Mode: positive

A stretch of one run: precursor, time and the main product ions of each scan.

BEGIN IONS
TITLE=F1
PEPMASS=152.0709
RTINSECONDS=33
79.0507 5
95.0497 4
110.0575 36
111.0504 3
111.0814 9
123.0448 4
124.0224 6
128.0217 5
135.0779 9
135.1029 9
149.0347 6
152.0685 100
END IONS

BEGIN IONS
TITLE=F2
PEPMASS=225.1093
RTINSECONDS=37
97.0638 6
141.0937 7
154.9057 7
155.0716 7
157.0863 7
165.0931 13
170.0555 8
178.0921 11
195.9717 7
197.1178 8
206.0722 11
207.0639 6
208.0960 11
225.1078 100
END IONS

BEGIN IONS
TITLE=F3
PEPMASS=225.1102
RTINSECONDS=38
107.0706 6
124.0418 5
127.1129 9
131.9702 5
139.0329 6
144.0389 5
165.0527 5
168.0763 5
179.0672 6
194.0709 5
197.1046 5
201.0967 5
203.0351 5
225.1107 100
END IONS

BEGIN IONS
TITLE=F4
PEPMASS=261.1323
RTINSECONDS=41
84.0430 5
139.0550 7
141.0492 8
151.0662 6
160.0974 5
173.0804 8
185.0715 5
187.0403 8
209.0600 12
218.1431 13
221.0497 9
234.0729 7
248.0430 7
261.1329 100
END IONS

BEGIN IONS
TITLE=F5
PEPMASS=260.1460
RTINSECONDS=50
125.0977 9
162.0823 3
170.0819 5
171.0563 4
171.0876 43
179.0798 5
180.0916 100
181.0966 6
181.1215 4
199.0633 4
200.0685 4
201.1047 3
217.0763 9
243.0905 3
END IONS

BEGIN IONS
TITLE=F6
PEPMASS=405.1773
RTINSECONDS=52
85.0685 11
123.0411 16
180.0874 18
181.0529 19
188.0693 15
199.0655 12
205.0503 16
216.9191 14
217.0718 47
245.0725 82
263.0786 100
303.0774 12
359.1767 60
405.1796 14
END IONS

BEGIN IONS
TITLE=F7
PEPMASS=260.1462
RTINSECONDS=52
125.0936 9
143.1059 6
144.0553 5
171.0852 48
179.0819 4
180.0916 100
181.0682 4
181.1001 5
183.0969 4
199.0648 8
215.0758 4
217.0726 6
231.0752 4
235.0869 4
END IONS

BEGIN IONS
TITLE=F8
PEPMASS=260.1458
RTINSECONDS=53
143.1071 11
144.0611 5
151.0769 7
162.0812 4
167.0802 4
170.0781 3
171.0846 29
179.0777 3
180.0905 100
188.0750 4
195.1007 3
199.0608 5
217.0721 4
218.0806 3
END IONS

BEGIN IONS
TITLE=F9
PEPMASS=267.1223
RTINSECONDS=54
125.0972 13
126.0985 9
137.0802 9
168.0364 9
180.0920 30
183.0991 17
186.0698 10
196.0988 18
205.0848 9
207.0806 10
212.1032 10
217.0748 25
238.1025 11
267.1193 100
END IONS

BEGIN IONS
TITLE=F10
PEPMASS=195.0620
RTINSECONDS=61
117.0197 7
121.0639 6
133.1002 8
135.0448 6
137.0547 6
147.0517 7
152.1051 10
153.0881 9
161.0885 7
167.0393 7
168.0553 6
177.0449 8
178.0511 7
195.0625 100
END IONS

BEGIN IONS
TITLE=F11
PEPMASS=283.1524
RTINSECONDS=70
85.0638 8
131.0559 12
146.0575 8
162.1084 7
185.0424 6
193.0499 8
223.0739 9
240.1270 8
247.1274 9
254.0388 8
262.0384 9
266.1636 7
279.0516 7
283.1517 100
END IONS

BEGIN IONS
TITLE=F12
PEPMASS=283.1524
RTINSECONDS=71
83.0471 8
95.0480 8
138.0561 7
153.0564 11
159.1217 11
166.0874 9
173.0881 8
210.0811 9
224.0979 9
225.0979 9
238.1392 11
243.0614 8
265.1172 8
283.1509 100
END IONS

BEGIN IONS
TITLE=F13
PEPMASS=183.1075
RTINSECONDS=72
81.0711 13
93.0709 8
95.0836 18
97.0695 13
99.0425 22
123.0774 30
125.0587 45
133.0305 10
137.0983 33
141.9644 7
147.0823 7
155.1051 21
165.0541 15
165.0904 100
END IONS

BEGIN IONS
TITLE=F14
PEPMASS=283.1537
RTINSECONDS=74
95.0905 8
107.0470 5
107.0826 6
163.0935 8
176.0470 5
183.1069 7
185.0520 7
209.0721 9
215.0506 9
233.0634 7
257.0705 14
266.1362 11
281.0971 8
283.1519 100
END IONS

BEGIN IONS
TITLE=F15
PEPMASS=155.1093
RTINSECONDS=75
80.0588 9
93.0692 5
95.0501 8
97.0647 6
99.0428 5
109.0673 6
111.0783 6
113.0194 7
114.0544 8
119.0943 7
137.0957 7
139.0767 7
140.0424 8
155.1070 100
END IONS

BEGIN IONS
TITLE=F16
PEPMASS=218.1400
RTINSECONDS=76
85.0261 4
95.0571 5
99.0324 4
141.1060 4
153.0990 4
155.1075 19
165.0908 18
183.0751 5
183.1011 100
183.1381 5
184.1047 20
185.1161 4
201.1146 14
218.1362 10
END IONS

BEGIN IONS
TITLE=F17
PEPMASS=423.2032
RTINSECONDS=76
123.0461 5
167.0308 4
184.0941 3
206.0217 4
221.0798 8
222.1294 4
223.0947 100
224.0977 17
225.1099 72
226.1042 4
231.0588 4
264.1284 4
265.0646 4
291.0889 4
END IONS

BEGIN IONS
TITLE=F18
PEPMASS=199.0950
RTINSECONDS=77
85.0387 7
97.0638 7
125.0054 11
126.0417 9
126.0941 9
130.0472 7
137.0928 10
139.0396 7
139.0748 12
153.0469 10
158.9576 8
180.1115 7
181.0886 26
199.0959 100
END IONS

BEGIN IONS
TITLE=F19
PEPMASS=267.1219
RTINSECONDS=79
99.0407 8
142.1039 9
158.9960 8
167.0698 9
171.0582 12
190.0690 12
191.1103 7
196.0913 10
207.0488 9
208.0676 8
208.0867 9
218.0896 8
221.0662 8
267.1193 100
END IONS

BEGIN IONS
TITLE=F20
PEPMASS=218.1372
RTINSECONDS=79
93.0733 5
99.0449 16
123.0795 6
125.0602 4
129.0535 3
131.0372 3
137.0919 3
155.1072 6
165.0902 15
181.0865 3
183.1029 100
184.1068 13
185.1112 4
201.1116 15
END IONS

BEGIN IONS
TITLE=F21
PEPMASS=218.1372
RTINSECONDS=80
99.0441 3
119.0844 2
123.0840 2
127.0766 3
155.1077 5
165.0892 10
167.0920 2
181.0826 4
183.0715 4
183.1017 100
184.1064 12
185.1159 2
201.1132 15
218.1363 3
END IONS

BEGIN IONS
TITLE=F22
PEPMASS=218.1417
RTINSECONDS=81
99.0418 10
127.0751 3
133.0518 2
141.0899 3
153.0867 2
155.1046 7
165.0895 4
167.1056 6
174.0628 3
183.1020 100
184.1046 15
185.1134 3
201.1117 10
218.1422 6
END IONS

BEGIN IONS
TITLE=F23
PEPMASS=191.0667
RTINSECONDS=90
93.0722 11
101.0594 9
117.1017 7
125.0009 8
132.0871 6
155.0712 8
155.1069 7
158.0569 10
159.0493 13
168.1330 13
170.0778 7
176.0829 7
180.0506 8
191.0676 100
END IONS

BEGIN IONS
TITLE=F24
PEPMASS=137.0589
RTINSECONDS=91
79.0623 6
81.0683 10
109.0983 9
111.0836 8
119.0792 6
123.0404 8
137.0589 100
END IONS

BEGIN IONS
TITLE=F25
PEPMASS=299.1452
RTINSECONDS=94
89.0010 7
89.0607 21
133.0867 40
195.1205 13
201.0526 7
206.0867 7
213.0393 10
220.1427 8
269.1339 7
283.1760 100
284.1805 21
297.1333 15
297.1661 15
299.1466 60
END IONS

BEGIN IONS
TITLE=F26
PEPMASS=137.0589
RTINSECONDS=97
94.0411 14
95.0861 7
106.0770 6
107.0616 6
129.0601 6
134.0152 6
137.0599 100
END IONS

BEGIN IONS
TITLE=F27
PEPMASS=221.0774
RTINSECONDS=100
87.0465 8
99.0466 11
126.0606 8
127.0743 16
139.0737 18
147.0808 9
167.0658 14
168.0236 9
180.9450 9
185.0873 7
187.0952 8
189.0451 9
203.0786 11
221.0795 100
END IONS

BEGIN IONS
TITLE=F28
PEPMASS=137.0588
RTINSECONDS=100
94.0402 5
122.0359 25
124.0170 6
134.9744 5
137.0588 100
END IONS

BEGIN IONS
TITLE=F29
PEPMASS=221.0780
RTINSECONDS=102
112.0261 6
133.0665 7
135.0793 6
137.0592 6
139.0681 6
145.0175 7
161.0920 4
167.0368 7
168.0328 9
179.0751 6
184.0746 6
204.0153 7
204.0451 5
221.0776 100
END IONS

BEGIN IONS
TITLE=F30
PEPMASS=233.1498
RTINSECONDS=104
83.0855 7
85.0421 7
95.0818 7
135.0724 7
137.0791 7
153.0931 10
155.1295 7
168.1466 8
183.0690 8
199.1282 9
211.0752 10
215.0667 7
215.1363 13
233.1507 100
END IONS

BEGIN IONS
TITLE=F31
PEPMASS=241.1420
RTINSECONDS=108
95.0474 10
99.0439 7
121.0647 7
121.0958 10
139.0721 8
143.1083 8
181.0819 11
185.0860 6
207.1387 9
219.0439 8
224.1360 9
225.1030 9
225.1478 9
241.1422 100
END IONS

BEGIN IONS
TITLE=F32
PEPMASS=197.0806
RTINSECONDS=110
98.9735 4
99.0426 5
125.0585 14
130.0640 5
135.0830 10
137.0417 5
151.0388 100
151.0698 4
153.0899 6
175.0556 5
179.0684 27
180.0733 5
181.0844 44
197.0819 65
END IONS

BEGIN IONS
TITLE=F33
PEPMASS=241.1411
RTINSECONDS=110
83.0229 6
99.0471 8
152.1187 7
161.0505 7
163.0755 9
177.1312 8
181.0865 7
189.0505 7
215.0554 6
219.0380 7
223.1448 12
225.1151 12
229.0630 7
241.1439 100
END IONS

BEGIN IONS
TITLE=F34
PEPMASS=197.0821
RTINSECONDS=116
107.0479 3
110.0347 4
125.0587 38
133.1030 3
137.0606 5
145.0629 3
151.0386 87
151.0666 8
152.0419 13
179.0691 40
180.1048 3
181.0834 7
182.0585 3
197.0798 100
END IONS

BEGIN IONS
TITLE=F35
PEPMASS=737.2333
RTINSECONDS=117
137.0607 7
185.0804 32
186.0828 9
209.0824 7
219.0176 8
355.1783 10
403.0874 7
498.1474 100
498.6525 31
499.1493 9
501.1536 10
502.1449 9
517.1178 13
517.1507 9
END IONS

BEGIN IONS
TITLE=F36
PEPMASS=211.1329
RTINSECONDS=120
95.0474 41
99.0437 48
109.0655 33
133.0274 14
133.0986 15
135.0787 16
151.1135 27
153.0920 100
167.0727 23
169.1245 97
170.1231 21
175.1137 14
193.1236 33
211.1345 93
END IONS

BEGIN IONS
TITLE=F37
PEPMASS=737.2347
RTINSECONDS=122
185.0827 16
219.0214 6
243.1583 6
268.0701 25
317.1294 7
351.1025 9
403.0921 10
487.1535 7
498.1519 100
499.1471 13
499.6518 12
500.1482 9
501.1597 9
517.1224 13
END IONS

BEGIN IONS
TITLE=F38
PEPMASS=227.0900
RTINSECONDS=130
140.0475 11
141.0530 9
155.0711 56
156.0765 6
167.0670 5
173.0815 14
181.0501 88
181.0831 7
182.1487 5
209.0821 16
209.1414 5
210.0837 6
217.0750 5
227.0911 100
END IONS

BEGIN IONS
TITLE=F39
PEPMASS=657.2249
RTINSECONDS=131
108.0430 6
131.0829 5
156.0122 49
181.1085 6
207.1350 7
232.1506 5
271.0312 100
272.0351 20
273.0210 8
297.1549 5
351.1802 5
383.1832 6
385.2135 6
399.2011 5
END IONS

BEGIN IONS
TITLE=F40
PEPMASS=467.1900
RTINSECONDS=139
153.1248 6
205.0811 3
225.1112 9
227.0869 3
239.1273 3
251.1251 4
265.1423 4
267.1220 4
267.1555 15
281.1442 8
283.1489 3
372.1678 3
449.1888 5
467.1905 100
END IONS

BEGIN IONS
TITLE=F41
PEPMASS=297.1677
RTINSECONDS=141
111.0802 4
129.0539 4
146.0530 4
171.0265 4
181.0841 4
221.0768 4
223.1273 5
236.0781 4
245.1192 7
279.0552 6
279.1207 5
279.1582 4
295.1516 6
297.1658 100
END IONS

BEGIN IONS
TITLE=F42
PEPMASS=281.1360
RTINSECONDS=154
79.0566 5
99.0404 5
123.0788 4
135.0787 5
139.0340 6
165.0904 8
166.0892 4
180.0648 4
183.0831 4
183.1015 7
247.1340 7
263.1370 4
265.1381 5
281.1364 100
END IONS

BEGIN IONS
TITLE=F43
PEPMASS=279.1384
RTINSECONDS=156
95.0485 53
123.0429 41
127.0734 53
137.0611 42
141.0709 48
155.1057 40
158.0829 40
211.0763 61
225.0874 96
237.0918 67
238.0989 48
243.1623 100
264.1542 43
267.0909 85
END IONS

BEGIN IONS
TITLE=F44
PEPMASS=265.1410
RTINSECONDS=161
99.0451 5
121.1033 4
127.1147 4
131.0900 3
141.0941 4
153.0961 4
207.1007 5
209.1161 4
219.1394 3
226.0577 4
231.1379 4
249.1086 5
249.1457 3
265.1422 100
END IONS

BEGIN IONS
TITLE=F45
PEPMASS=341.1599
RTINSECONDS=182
127.0402 8
127.0741 7
153.0905 8
155.0354 10
169.0499 100
170.0575 68
181.0507 16
267.1545 8
291.1174 7
305.1349 7
323.1833 13
339.1454 11
339.1811 37
341.1642 25
END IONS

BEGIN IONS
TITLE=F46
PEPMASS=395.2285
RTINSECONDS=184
87.0458 26
89.0585 96
133.0848 65
155.1060 24
163.0721 26
166.0873 52
177.1091 30
188.1059 58
247.0815 22
262.1567 100
263.1571 24
393.1886 55
393.2278 51
393.2618 24
END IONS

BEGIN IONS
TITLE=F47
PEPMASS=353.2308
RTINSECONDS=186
123.0431 4
147.1151 4
149.0919 8
153.0559 4
167.1050 8
181.0858 7
183.1021 5
230.0999 4
237.1096 8
335.1899 12
335.2123 10
351.1776 40
351.2161 44
353.2284 100
END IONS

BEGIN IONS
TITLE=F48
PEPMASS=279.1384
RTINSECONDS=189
125.0945 14
133.1034 20
186.0592 15
211.0727 16
215.0823 12
219.0808 23
223.0729 47
235.0769 11
237.0792 16
238.0928 13
258.0821 12
262.1364 12
267.0892 34
279.1400 100
END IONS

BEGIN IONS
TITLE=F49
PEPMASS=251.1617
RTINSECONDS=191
97.0669 3
99.0422 3
108.0157 3
111.0817 3
143.0696 3
147.0401 3
158.0648 5
163.0709 3
170.0781 3
197.0461 3
211.0709 3
232.0941 3
243.1024 3
251.1629 100
END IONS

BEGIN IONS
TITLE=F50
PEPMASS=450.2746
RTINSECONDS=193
89.0603 100
102.0691 34
123.0406 30
125.0557 32
133.0853 68
143.0681 38
155.0964 31
199.1192 34
211.0964 29
235.0889 29
255.0964 29
313.1587 31
433.1892 38
435.2757 46
END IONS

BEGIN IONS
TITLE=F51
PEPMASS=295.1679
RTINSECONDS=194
107.0877 10
121.0407 32
121.0632 10
149.0954 15
167.1106 12
167.1418 25
261.1460 9
261.1839 9
275.1987 11
276.2186 12
277.1513 100
278.1593 16
293.1256 9
293.1740 10
END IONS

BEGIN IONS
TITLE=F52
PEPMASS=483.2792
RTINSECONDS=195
89.0580 71
133.0850 100
144.0774 51
146.0932 19
166.0902 59
177.1102 77
188.1025 55
199.1226 35
210.1196 16
221.1371 50
243.1501 19
265.1635 18
480.2591 29
481.2512 54
END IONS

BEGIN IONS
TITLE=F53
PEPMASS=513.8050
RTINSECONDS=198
127.0406 27
133.0891 34
177.1143 58
188.1035 48
193.1553 45
209.1537 54
211.1678 100
494.2969 30
502.8244 31
505.2912 53
505.7946 49
511.2614 39
511.3217 39
512.2969 32
END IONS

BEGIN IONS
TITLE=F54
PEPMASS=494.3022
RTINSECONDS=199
80.0542 22
89.0612 74
124.0830 18
133.0854 100
155.0958 47
177.1113 49
199.1260 31
221.1366 57
267.1547 43
269.1443 17
277.1394 26
295.1507 17
478.2767 18
491.2459 36
END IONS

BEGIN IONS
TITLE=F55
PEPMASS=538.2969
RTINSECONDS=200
89.0572 10
133.0862 12
177.1102 9
188.1019 10
210.1188 10
337.1609 5
519.2552 5
519.2974 5
527.3059 8
527.8045 7
535.2796 12
535.8008 13
536.2957 12
538.2927 100
END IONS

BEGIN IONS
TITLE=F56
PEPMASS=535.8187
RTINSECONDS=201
89.0602 83
133.0862 61
161.0978 41
177.1125 98
188.1004 55
210.1149 55
211.1183 45
254.1400 64
309.1649 62
351.2206 52
443.1969 53
527.3085 81
529.3111 47
533.2740 100
END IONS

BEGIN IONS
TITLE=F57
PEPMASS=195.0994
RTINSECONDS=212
89.0581 6
99.0423 6
109.1043 4
133.0319 5
135.0442 5
135.1131 5
144.0934 4
159.1242 6
162.0619 6
163.0390 26
175.0851 5
179.0659 5
184.0892 5
195.1021 100
END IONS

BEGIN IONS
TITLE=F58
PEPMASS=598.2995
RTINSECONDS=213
86.0994 3
109.1017 3
124.9998 6
135.0806 3
153.0917 3
184.0732 100
185.0758 7
193.0820 3
209.0804 3
236.1142 3
335.2304 3
595.3401 14
596.3506 3
598.2955 51
END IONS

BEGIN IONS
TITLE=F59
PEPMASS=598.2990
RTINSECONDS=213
104.1066 2
125.0015 5
184.0732 100
185.0764 7
323.1427 2
541.3367 2
595.3479 15
596.3506 8
598.2993 66
END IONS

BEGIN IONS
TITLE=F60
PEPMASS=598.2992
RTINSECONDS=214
125.0006 3
153.0923 3
184.0726 100
185.0770 7
327.1196 2
335.1819 2
435.2659 2
595.2603 3
595.3433 21
596.3167 4
596.3552 7
598.2997 58
END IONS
